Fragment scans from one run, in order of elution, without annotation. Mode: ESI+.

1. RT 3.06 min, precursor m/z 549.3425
m/e,Rel. Int. (%)
300.182,100.0
299.175,98.9
549.345,97.7
301.188,28.9
225.138,28.7
425.263,15.3
226.145,11.9
241.168,11.3
211.123,11.3
197.108,10.3
424.259,10.2
210.115,9.2
271.142,9.1
227.153,8.0
285.158,7.4
239.153,5.8
195.093,5.6
136.077,5.1
209.109,4.9
224.130,4.6
196.095,4.4
240.159,4.4

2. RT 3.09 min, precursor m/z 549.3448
m/e,Rel. Int. (%)
549.345,100.0
300.183,43.5
299.175,38.2
301.190,24.3
425.268,14.3
426.274,12.2
302.196,8.6
225.139,7.0
241.167,6.9
212.129,6.5
198.116,5.8
424.260,5.7
226.146,5.6
211.124,5.6
227.153,5.5
285.161,5.0
213.140,4.9
271.145,4.9
197.109,4.8
164.072,4.3
427.275,4.0
269.126,3.1

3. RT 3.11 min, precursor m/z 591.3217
m/e,Rel. Int. (%)
591.321,100.0
299.142,85.2
466.235,60.3
300.140,25.6
333.179,16.7
467.249,16.5
589.292,16.5
345.191,15.0
269.132,13.3
348.216,11.4
166.089,10.6
393.200,10.6
487.252,10.4
347.193,10.2
256.120,9.9
282.127,9.7
504.247,9.3
236.124,9.1
137.101,8.9
210.077,8.9
293.976,8.9
299.098,8.7

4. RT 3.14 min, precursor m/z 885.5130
m/e,Rel. Int. (%)
885.512,100.0
343.164,53.3
760.427,51.2
635.346,39.9
510.260,32.5
761.431,23.6
883.500,21.6
390.219,11.0
509.255,10.2
152.070,9.6
636.346,9.4
225.139,8.8
344.174,8.7
376.200,8.3
466.233,7.9
164.068,7.0
468.243,6.5
511.263,6.5
508.239,6.4
224.129,5.9
285.157,5.8
150.088,5.5

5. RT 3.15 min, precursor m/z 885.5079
m/e,Rel. Int. (%)
885.515,100.0
760.426,44.0
343.167,35.4
635.345,29.4
761.429,26.6
376.200,15.4
510.263,14.3
883.479,13.3
344.172,10.9
225.140,8.8
636.337,7.5
303.168,7.3
515.310,7.3
503.290,7.2
634.331,7.2
283.144,7.0
509.246,6.8
762.446,6.8
466.243,6.7
164.074,6.0
377.205,5.9
301.162,5.8

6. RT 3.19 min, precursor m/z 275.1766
m/e,Rel. Int. (%)
150.089,100.0
122.094,21.5
162.130,10.4
107.069,9.4
193.057,9.4
256.192,9.4
152.101,9.1
248.140,8.7
151.094,8.4
120.091,7.7
136.075,7.4
140.074,7.4
106.067,7.0
148.126,6.7
166.954,6.7
228.162,6.7
179.144,5.7
164.085,4.7
126.093,4.0
195.132,4.0

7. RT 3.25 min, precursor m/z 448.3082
m/e,Rel. Int. (%)
448.307,100.0
121.100,42.7
147.117,41.3
373.276,40.4
213.161,36.7
355.261,36.7
327.273,33.9
337.245,30.7
157.101,24.8
328.270,24.8
446.243,24.8
169.101,22.5
221.154,20.6
193.120,19.7
145.103,19.3
446.211,19.3
445.264,18.8
201.099,18.3
356.269,18.3
185.136,17.4
309.255,17.4
141.099,17.0

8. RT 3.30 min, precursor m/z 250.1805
m/e,Rel. Int. (%)
121.064,100.0
138.092,85.0
250.181,56.0
122.069,16.2
85.098,14.3
138.068,13.5
200.107,12.8
139.095,12.0
159.047,11.7
160.025,10.5
105.041,9.0
207.102,9.0
241.149,9.0
123.132,8.6
223.084,8.6
239.010,7.9
207.122,7.1
140.081,6.8
145.058,6.8
140.129,6.4
158.016,5.6
231.137,5.6

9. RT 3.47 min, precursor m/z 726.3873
m/e,Rel. Int. (%)
726.387,100.0
343.164,38.0
344.168,33.7
416.197,29.3
309.125,26.2
150.090,23.2
342.164,17.6
541.286,17.0
211.123,14.7
285.160,14.0
314.166,12.4
275.172,11.9
291.114,10.6
310.125,10.0
458.206,9.6
542.288,9.6
299.148,9.4
283.144,9.0
223.123,8.7
225.145,8.7
265.131,8.3
249.104,7.6

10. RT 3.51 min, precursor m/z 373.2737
m/e,Rel. Int. (%)
355.266,100.0
373.275,58.6
239.179,39.2
159.114,27.3
355.186,27.3
277.222,25.1
107.082,23.4
131.086,23.4
173.125,22.5
356.297,20.3
81.070,17.6
183.115,17.6
245.150,17.6
356.186,17.2
148.113,16.7
186.058,16.7
297.144,16.3
337.271,15.9
109.105,15.0
205.171,15.0
225.101,15.0
267.209,14.5

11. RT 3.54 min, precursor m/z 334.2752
m/e,Rel. Int. (%)
334.275,100.0
80.050,44.0
230.103,13.2
244.140,12.4
149.058,11.7
81.032,11.3
227.143,11.3
128.063,10.5
294.069,10.2
285.084,9.0
304.692,8.6
128.951,8.3
192.150,8.3
134.085,7.5
191.070,7.5
123.114,7.1
192.045,7.1
283.182,6.8
216.155,6.0
193.067,4.5
250.034,4.5

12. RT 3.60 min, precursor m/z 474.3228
m/e,Rel. Int. (%)
220.129,100.0
456.299,98.4
95.083,84.6
259.174,83.0
438.234,64.6
199.157,63.0
105.041,56.9
457.225,56.9
95.046,53.8
358.280,53.8
163.080,52.3
246.159,52.3
325.216,50.7
410.115,50.7
105.069,49.2
468.125,49.2
337.211,47.7
86.059,46.1
168.078,46.1
285.201,46.1
207.059,44.6
307.220,44.6

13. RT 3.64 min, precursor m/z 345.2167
m/e,Rel. Int. (%)
345.215,100.0
285.198,38.1
284.198,23.2
184.074,21.9
206.081,14.9
286.200,13.6
219.082,13.4
146.059,11.9
147.055,11.0
185.072,11.0
207.078,11.0
160.065,10.6
170.055,9.7
283.188,9.1
118.064,8.2
156.070,7.6
166.067,7.4
131.055,6.7
175.073,6.7
116.061,6.5
123.050,6.3
138.064,6.3

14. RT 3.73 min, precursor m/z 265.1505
m/e,Rel. Int. (%)
214.101,100.0
107.092,78.9
173.065,71.1
191.097,65.4
208.134,65.4
245.138,65.4
177.128,59.6
91.053,55.8
150.140,55.8
263.072,53.9
146.034,50.0
223.026,50.0
171.118,48.1
162.953,46.1
95.084,44.2
180.073,44.2
185.131,44.2
131.074,42.3
142.076,42.3
203.052,42.3
233.011,42.3
253.120,42.3

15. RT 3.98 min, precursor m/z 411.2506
m/e,Rel. Int. (%)
411.252,100.0
326.259,1.7
198.106,1.3
199.151,1.3
400.740,1.1
210.138,1.1
325.244,1.1
409.741,1.0
215.181,0.9
355.245,0.9
400.244,0.9
374.270,0.9
173.023,0.9
174.102,0.9
368.238,0.9
357.185,0.8
408.734,0.8
95.087,0.7
228.084,0.7
394.308,0.7
136.073,0.7
173.136,0.7

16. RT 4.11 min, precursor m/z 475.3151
m/e,Rel. Int. (%)
475.319,100.0
139.049,41.7
356.293,17.7
121.063,15.1
121.037,14.3
165.092,6.7
473.276,6.2
93.066,6.0
180.101,5.9
173.130,4.8
262.163,4.2
187.146,3.8
185.092,3.5
139.112,3.4
372.295,3.4
106.076,3.2
239.208,3.2
193.101,3.1
376.259,3.1
168.093,3.0
133.103,2.9
141.009,2.9

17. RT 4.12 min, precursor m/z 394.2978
m/e,Rel. Int. (%)
394.295,100.0
118.049,47.3
294.242,18.1
392.254,12.4
230.200,8.8
121.094,8.5
132.071,8.5
307.097,8.5
373.083,8.5
275.145,8.0
374.278,7.8
117.066,7.2
270.130,7.0
303.236,7.0
226.111,6.7
181.083,6.5
347.248,6.5
85.063,6.2
101.058,5.9
259.088,5.7
111.081,5.4
150.146,5.4

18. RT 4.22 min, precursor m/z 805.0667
m/e,Rel. Int. (%)
415.282,100.0
416.285,26.0
608.420,21.7
357.280,20.6
433.295,15.8
608.920,15.4
449.259,12.5
431.247,10.9
413.235,9.4
609.423,7.9
358.284,6.6
467.266,5.7
395.229,5.3
414.242,4.1
432.248,4.0
434.298,3.6
609.928,3.5
417.284,2.6
450.264,2.4
599.412,2.2

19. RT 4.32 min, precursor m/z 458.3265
m/e,Rel. Int. (%)
458.328,100.0
455.320,10.1
440.324,8.8
441.309,8.7
439.332,7.4
456.356,7.1
237.167,6.0
121.066,5.3
161.132,5.1
269.210,5.1
145.101,5.0
109.066,4.9
187.116,4.0
313.206,4.0
116.068,3.8
339.246,3.7
330.066,3.6
151.072,3.5
301.209,3.5
123.080,3.3
158.027,3.2
185.105,3.2

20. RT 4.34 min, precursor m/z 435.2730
m/e,Rel. Int. (%)
435.277,100.0
417.344,13.0
301.216,9.8
397.309,9.8
173.989,8.7
215.178,8.5
414.326,8.3
113.098,7.2
281.046,7.2
362.252,7.2
383.319,6.8
119.084,6.6
297.210,6.4
312.297,6.4
369.214,6.4
80.948,6.2
377.280,6.2
150.144,6.0
162.055,6.0
304.125,6.0
139.007,5.5
189.114,5.5

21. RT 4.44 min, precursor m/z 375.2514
m/e,Rel. Int. (%)
375.252,100.0
133.103,12.3
163.155,10.0
123.116,9.2
135.113,8.0
149.096,7.4
315.227,7.0
79.051,6.1
175.143,5.7
193.109,5.7
210.150,5.5
255.220,5.5
131.081,5.3
191.009,5.3
174.093,5.1
227.143,5.1
117.065,4.9
337.231,4.9
119.085,4.7
134.102,4.7
234.014,4.7
373.231,4.7

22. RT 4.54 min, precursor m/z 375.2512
m/e,Rel. Int. (%)
375.251,100.0
373.240,14.2
145.067,13.7
151.090,13.7
255.230,13.7
117.995,11.9
256.241,11.5
247.171,11.1
279.225,11.1
150.087,10.6
149.094,10.2
159.083,10.2
81.069,9.7
126.067,9.7
123.111,8.9
310.304,8.9
107.036,8.4
147.126,8.4
331.235,8.4
199.062,8.0
234.089,8.0
135.114,7.5

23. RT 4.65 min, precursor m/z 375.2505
m/e,Rel. Int. (%)
375.248,100.0
355.257,17.5
314.933,15.5
313.135,14.0
368.184,13.5
294.251,13.0
373.314,12.5
217.160,12.0
332.220,12.0
311.229,11.5
84.041,11.0
318.192,11.0
335.174,11.0
345.178,10.5
357.279,10.5
161.134,10.0
358.250,9.0
334.222,8.5
145.094,7.5
373.284,7.5
307.047,5.5

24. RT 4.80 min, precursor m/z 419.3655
m/e,Rel. Int. (%)
401.353,100.0
402.359,68.2
84.079,22.7
384.321,21.6
403.358,21.6
164.110,20.4
385.334,17.7
328.263,16.1
116.067,14.9
149.136,14.9
232.164,14.5
208.063,14.1
335.190,13.7
192.140,13.3
151.070,12.9
167.019,12.9
150.084,12.5
343.734,12.5
152.095,11.8
218.159,11.4
291.238,11.4
374.181,11.4

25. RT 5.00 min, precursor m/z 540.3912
m/e,Rel. Int. (%)
540.392,100.0
220.119,56.2
148.059,29.9
150.078,9.9
136.059,6.7
162.080,6.4
149.065,4.7
271.110,4.1
424.255,3.8
225.117,3.7
185.093,3.6
300.264,3.5
189.153,3.4
125.062,3.3
328.143,3.3
243.277,3.1
475.712,3.1
485.325,3.1
95.085,3.0
339.292,3.0
187.996,2.9
246.137,2.9

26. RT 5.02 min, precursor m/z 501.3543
m/e,Rel. Int. (%)
501.358,100.0
499.374,22.7
91.055,8.6
498.375,6.7
239.187,6.1
125.037,5.8
157.051,5.6
171.119,5.6
189.166,5.6
171.050,4.8
189.091,4.6
312.254,4.5
369.161,4.3
467.260,4.3
480.734,4.1
145.102,3.9
267.033,3.7
412.131,3.7
469.833,3.7
146.085,3.5
366.154,3.5
480.411,3.5

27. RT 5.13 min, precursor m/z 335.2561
m/e,Rel. Int. (%)
335.259,100.0
123.093,14.2
262.238,11.6
147.050,10.2
333.342,10.2
119.091,8.4
188.003,8.4
144.090,8.0
211.062,8.0
110.078,7.6
126.080,7.6
213.241,7.6
231.195,6.9
191.180,5.8

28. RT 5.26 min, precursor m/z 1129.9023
m/e,Rel. Int. (%)
359.296,100.0
360.301,26.8
341.286,10.4
195.138,7.2
753.605,6.8
163.148,6.2
735.592,5.7
323.273,5.4
135.116,4.7
149.132,4.6
249.187,4.5
177.162,4.4
263.201,3.7
754.605,3.4
361.304,3.3
245.225,2.7
121.099,2.5
209.154,2.5
736.601,2.4
217.195,2.3
342.290,2.3
235.169,2.3

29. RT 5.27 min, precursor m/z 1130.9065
m/e,Rel. Int. (%)
359.295,100.0
360.299,26.5
753.603,10.2
341.285,7.3
735.595,5.8
736.596,4.7
754.607,4.4
361.306,4.0
149.131,3.5
249.184,3.3
195.138,3.0
177.164,2.8
135.116,2.7
717.581,2.7
223.173,2.4
323.271,2.3
245.229,2.2
209.155,2.2
163.147,2.2
263.201,2.1

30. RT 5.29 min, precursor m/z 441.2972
m/e,Rel. Int. (%)
441.299,100.0
439.369,18.3
158.091,12.9
109.065,11.4
112.087,9.7
306.313,9.7
97.098,8.9
205.127,8.9
122.116,8.6
161.105,8.6
94.063,8.3
140.104,8.3
175.105,8.0
293.289,8.0
93.065,7.7
165.075,7.7
439.299,7.7
165.093,7.4
193.120,7.4
195.115,7.4
275.123,7.4
424.007,7.4

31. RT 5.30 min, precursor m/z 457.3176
m/e,Rel. Int. (%)
137.045,100.0
457.318,59.2
138.050,10.8
119.033,2.3
138.092,2.1
422.357,2.1
366.329,2.1

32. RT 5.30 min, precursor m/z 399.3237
m/e,Rel. Int. (%)
399.327,100.0
171.118,22.0
159.117,20.6
95.083,19.2
283.256,18.6
203.185,15.2
215.179,14.6
149.095,13.5
119.078,12.4
243.201,11.5
147.118,11.3
187.149,11.3
325.344,10.4
380.353,10.4
93.069,9.9
98.981,9.6
121.103,9.6
381.366,9.6
216.181,8.2
241.196,8.2
149.132,7.9
181.118,7.9

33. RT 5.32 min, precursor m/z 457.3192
m/e,Rel. Int. (%)
137.045,100.0
457.317,73.5
138.045,6.8
110.034,5.2
140.080,5.0
455.278,4.5
107.085,4.2
121.062,3.8
105.062,3.5
128.061,3.5
127.088,3.4
119.034,3.3
289.259,3.3
454.391,3.2
241.115,3.1
331.269,3.0
144.082,2.9
223.168,2.9
455.315,2.9
204.994,2.7
273.152,2.7
367.213,2.7

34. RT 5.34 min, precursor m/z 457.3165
m/e,Rel. Int. (%)
137.045,100.0
457.316,87.1
138.049,8.0
455.312,7.1
455.287,5.0
119.030,4.1
361.222,3.7
110.035,2.8
244.173,2.7
135.068,2.5
222.138,2.5
147.121,2.4
398.283,2.4
81.070,2.3
105.072,2.2
135.081,2.0
137.018,2.0
168.019,2.0
251.116,2.0
335.266,2.0

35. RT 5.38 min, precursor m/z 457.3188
m/e,Rel. Int. (%)
137.045,100.0
457.319,80.5
455.311,19.4
138.049,9.3
123.112,4.8
107.087,4.7
109.104,4.6
81.032,4.4
119.038,4.2
231.179,4.0
124.131,3.5
95.087,3.4
123.095,3.4
173.135,2.8
303.275,2.7
175.109,2.6
218.128,2.6
147.115,2.4
179.138,2.4
205.190,2.4
113.099,2.4
192.986,2.4

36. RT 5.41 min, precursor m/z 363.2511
m/e,Rel. Int. (%)
363.252,100.0
361.263,6.6
361.315,6.5
95.082,5.2
121.102,4.9
361.234,4.6
126.063,3.5
180.095,3.4
345.404,3.2
223.138,3.1
224.135,3.1
342.122,2.8
320.266,2.7

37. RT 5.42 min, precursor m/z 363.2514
m/e,Rel. Int. (%)
363.251,100.0
361.272,11.4
339.270,1.4
359.234,1.0
233.121,1.0
357.270,0.9
361.200,0.9
221.162,0.9
292.154,0.9
339.222,0.9
347.264,0.9
287.063,0.8
337.105,0.8
344.296,0.8
360.939,0.8
238.071,0.8
233.232,0.7
305.252,0.7
331.217,0.7
343.299,0.7
356.283,0.7
344.256,0.7

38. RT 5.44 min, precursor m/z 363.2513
m/e,Rel. Int. (%)
363.249,100.0
305.307,10.7
151.122,10.1
98.066,8.0
145.017,8.0
305.185,7.6
361.328,7.6
146.058,7.0
154.960,6.7
346.309,6.7
189.168,6.4
303.262,6.1
111.079,5.8
361.291,4.9
231.810,4.0
280.230,4.0
320.302,4.0

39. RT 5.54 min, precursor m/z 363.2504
m/e,Rel. Int. (%)
363.253,100.0
346.310,17.4
261.056,15.1
359.988,15.1
145.012,10.6
361.303,9.2
149.021,8.7
232.137,7.8
205.014,6.9
361.260,5.5

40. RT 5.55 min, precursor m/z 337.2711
m/e,Rel. Int. (%)
337.268,100.0
268.301,91.1
335.337,21.1
268.259,17.4
163.152,13.3
181.063,12.2
254.289,10.0
86.097,9.3
95.080,9.3
108.088,9.3
294.128,9.3
193.120,8.9
207.176,8.9
180.186,8.5
324.119,8.1
93.065,7.8
97.097,7.8
132.101,7.8
219.210,7.8
335.236,7.8
76.102,7.4
121.100,7.0

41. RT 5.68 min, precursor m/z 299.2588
m/e,Rel. Int. (%)
141.127,100.0
253.253,68.6
299.259,58.6
81.069,37.0
97.101,32.8
281.248,31.9
123.116,27.8
245.228,27.7
83.084,26.5
95.085,26.0
263.237,25.2
111.117,24.2
109.101,22.3
254.255,18.5
125.130,14.2
142.130,14.1
235.242,13.7
107.085,12.6
179.179,12.3
165.128,10.3
133.100,8.8
147.116,8.7

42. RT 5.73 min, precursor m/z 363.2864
m/e,Rel. Int. (%)
363.288,100.0
361.236,5.4
217.037,4.4
176.126,4.2
126.075,4.1
154.096,3.9
179.136,3.7
113.083,3.5
199.134,3.5
361.277,3.5
319.256,3.4
85.027,3.3
109.099,3.0
348.290,3.0
360.787,3.0
295.320,2.9
346.335,2.9
295.290,2.7
153.102,2.6
225.134,2.6
294.314,2.6
177.160,2.4

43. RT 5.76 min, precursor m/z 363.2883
m/e,Rel. Int. (%)
363.291,100.0
139.076,8.8
187.137,8.2
334.312,6.0
204.791,5.6
294.306,5.4
202.175,4.4
353.279,4.1
126.064,3.7
360.782,3.7
361.222,3.7
221.194,3.4
347.277,3.4
166.098,3.2
200.139,3.2
292.710,3.2
312.179,3.2
138.136,2.9
124.086,2.7
305.292,2.4
361.280,2.2
251.196,2.0

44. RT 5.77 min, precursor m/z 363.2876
m/e,Rel. Int. (%)
363.290,100.0
109.100,16.7
254.267,12.0
215.142,11.6
306.285,10.6
163.110,9.7
151.032,8.8
361.269,7.4
106.975,6.5

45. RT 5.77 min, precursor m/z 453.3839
m/e,Rel. Int. (%)
453.385,100.0
333.327,35.3
334.330,16.8
121.063,14.7
451.349,11.0
123.090,4.5
137.108,3.4
335.331,3.4
149.128,3.0
124.099,2.8
103.052,2.4
165.135,2.3
436.320,2.2
108.083,2.1
174.109,2.1
155.070,2.0
435.250,1.8
437.320,1.8
180.162,1.8
94.073,1.7
229.186,1.7
321.117,1.6

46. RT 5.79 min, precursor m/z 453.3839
m/e,Rel. Int. (%)
453.383,100.0
333.327,36.0
121.064,22.6
334.327,9.9
451.349,7.1
137.110,4.0
93.069,3.3
123.084,2.7
122.065,2.2
335.329,2.2
103.052,2.2
325.219,2.2
263.240,2.1
199.132,1.9
98.061,1.8
121.041,1.7
393.285,1.7
411.382,1.7
91.051,1.5
165.096,1.5
218.118,1.5
349.087,1.5

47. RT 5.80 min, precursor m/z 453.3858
m/e,Rel. Int. (%)
453.384,100.0
333.327,46.2
121.065,21.9
334.330,9.5
451.356,8.6
123.087,7.4
302.188,4.0
444.367,3.6
103.050,3.2
179.160,2.8
202.088,2.6
99.049,2.5
122.067,2.3
165.089,2.3
114.055,2.2
174.111,2.2
147.079,2.1
199.059,2.1
91.056,2.0
121.098,2.0
437.311,2.0
379.214,2.0

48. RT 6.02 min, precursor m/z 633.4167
m/e,Rel. Int. (%)
633.418,100.0
575.404,33.1
576.413,6.0
89.057,3.0
468.186,2.9
529.863,2.9
249.014,2.8
212.048,2.7
173.069,2.6
381.234,2.5
619.315,2.5
391.296,2.4
435.881,2.3
577.414,2.1
99.116,2.0
319.866,1.9
629.917,1.9
630.431,1.8
225.104,1.7
625.784,1.7
631.476,1.7
558.954,1.6

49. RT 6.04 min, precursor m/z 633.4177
m/e,Rel. Int. (%)
633.418,100.0
575.413,18.4
576.419,9.6
630.457,2.9
334.218,2.2
580.304,2.0
345.160,1.9
424.275,1.9
290.689,1.7
479.241,1.6
169.112,1.6
523.403,1.5
614.293,1.5
224.124,1.4
306.091,1.4
347.250,1.4
259.025,1.4
576.474,1.4
577.325,1.3
311.150,1.3
316.274,1.3
322.270,1.3

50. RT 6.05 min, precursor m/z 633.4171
m/e,Rel. Int. (%)
633.417,100.0
575.411,14.7
576.416,5.9
498.965,3.0
228.241,2.4
219.113,2.3
412.328,2.3
262.201,2.1
155.023,2.1
171.089,2.1
345.135,1.9
569.414,1.9
358.243,1.8
335.174,1.8
338.263,1.8
471.038,1.8
542.415,1.8
531.401,1.7
333.170,1.5
431.246,1.5
510.324,1.5
272.247,1.4

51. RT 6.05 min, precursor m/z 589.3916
m/e,Rel. Int. (%)
589.394,100.0
531.388,20.1
532.381,8.0
448.377,3.2
144.087,3.0
473.660,2.8
133.056,2.5
187.161,2.5
211.135,2.5
217.077,2.3
172.153,2.0
351.183,2.0
227.150,1.9
532.446,1.9
586.415,1.9
99.082,1.8
408.122,1.8
587.301,1.8
319.157,1.7
165.088,1.6
193.156,1.6
388.316,1.6

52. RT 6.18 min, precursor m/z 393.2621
m/e,Rel. Int. (%)
393.262,100.0
273.234,9.3
79.052,8.8
247.133,8.5
333.242,7.8
391.286,7.0
391.364,6.5
157.016,5.5
218.123,5.5
86.098,5.2
160.962,4.5
193.134,4.3
373.310,4.0
196.102,3.8
367.806,3.8
130.992,3.5
127.094,3.3
103.051,2.7

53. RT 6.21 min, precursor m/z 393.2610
m/e,Rel. Int. (%)
393.261,100.0
200.071,11.7
376.317,7.6
135.046,7.0
391.351,7.0
136.097,6.4
269.193,6.4
144.078,6.1
171.102,5.8
97.099,5.5
198.119,5.5
276.202,5.5
378.300,5.5
348.286,5.2
105.065,5.0
391.289,5.0
222.885,4.7
389.036,4.7

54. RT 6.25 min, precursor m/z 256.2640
m/e,Rel. Int. (%)
256.264,100.0
84.086,16.1
81.069,13.6
93.066,9.8
162.123,8.4
153.129,8.0
219.211,8.0
172.984,7.3
111.118,7.0
237.219,6.6
85.098,4.9
191.960,4.9
129.092,4.2

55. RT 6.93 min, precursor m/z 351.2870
m/e,Rel. Int. (%)
351.288,100.0
324.338,1.8
86.059,1.7
322.318,1.6
95.086,1.2
213.203,1.2
83.082,1.1
330.765,1.1
207.088,1.0
322.285,1.0
142.090,0.9
251.085,0.9
304.226,0.9
339.211,0.9
227.092,0.9
329.177,0.9
323.303,0.8
239.014,0.7
317.285,0.6
349.276,0.6
117.071,0.6
85.063,0.6

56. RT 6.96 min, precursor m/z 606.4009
m/e,Rel. Int. (%)
606.398,100.0
89.058,13.8
188.102,5.8
603.415,5.2
186.997,4.5
275.173,4.4
166.091,4.3
243.125,4.1
177.104,3.6
213.117,3.5
457.306,3.2
210.114,3.1
106.061,2.8
150.098,2.8
93.085,2.7
105.070,2.7
165.090,2.7
169.196,2.7
181.122,2.7
265.104,2.7
326.197,2.7
595.332,2.7

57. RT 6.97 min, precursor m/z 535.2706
m/e,Rel. Int. (%)
535.269,100.0
419.221,21.6
447.221,17.3
435.256,15.3
405.202,14.5
403.192,12.0
433.233,10.8
407.222,10.7
421.234,10.3
389.175,9.0
506.238,8.3
418.215,8.2
434.205,7.5
436.253,7.5
434.256,7.1
448.213,6.9
448.251,6.6
393.207,6.5
404.191,6.2
435.219,6.2
507.273,6.0
388.169,5.7

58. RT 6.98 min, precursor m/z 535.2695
m/e,Rel. Int. (%)
535.269,100.0
419.219,24.2
405.201,20.1
447.221,17.3
421.237,16.3
507.275,16.1
433.192,12.3
389.176,12.0
404.194,10.7
434.209,10.0
390.178,9.1
448.222,9.1
420.235,9.0
509.289,7.9
435.260,7.7
449.242,7.3
407.220,7.2
432.195,6.9
310.128,6.2
406.201,6.0
463.323,5.6
434.247,5.5

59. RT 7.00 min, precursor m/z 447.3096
m/e,Rel. Int. (%)
447.308,100.0
149.092,39.5
165.092,30.5
150.098,11.2
125.130,8.0
138.098,5.8
120.084,5.6
178.065,5.6
165.056,5.2
411.359,5.2
121.115,5.0
81.068,4.4
137.044,4.4
243.096,4.4
248.244,4.4
373.811,4.4
414.384,4.4
341.151,4.2
289.248,4.0
371.246,4.0
166.088,3.8
359.266,3.8

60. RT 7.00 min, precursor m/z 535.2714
m/e,Rel. Int. (%)
535.272,100.0
435.249,22.9
447.216,20.5
433.198,15.1
419.216,13.6
507.277,12.0
508.280,11.5
404.198,10.7
421.232,10.4
435.218,9.6
405.209,8.9
533.378,8.4
420.240,7.7
505.236,7.1
375.162,6.4
420.211,5.8
389.179,5.6
448.216,5.6
407.229,5.5
509.300,5.4
211.124,5.2
520.248,4.7

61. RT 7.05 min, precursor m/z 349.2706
m/e,Rel. Int. (%)
349.272,100.0
347.251,2.3
116.989,2.1
334.765,1.8
149.115,1.7

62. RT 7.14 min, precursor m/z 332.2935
m/e,Rel. Int. (%)
332.295,100.0
98.058,9.4
91.053,6.8
140.148,6.6
97.104,5.9
81.066,5.4
165.113,4.2
121.099,3.7
164.101,2.8
266.000,2.8

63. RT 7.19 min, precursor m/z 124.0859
m/e,Rel. Int. (%)
124.086,100.0
93.069,12.3
84.041,8.8

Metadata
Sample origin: Homo sapiens
MS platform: maXis
Clinical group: liver cirrhosis
Method: reverse phase C18, ESI positive, maXis II
Material: feces
Extract: methanol-water (1:1)
Title: twin study
Tags: fecal, NAFLD, twins
Accession: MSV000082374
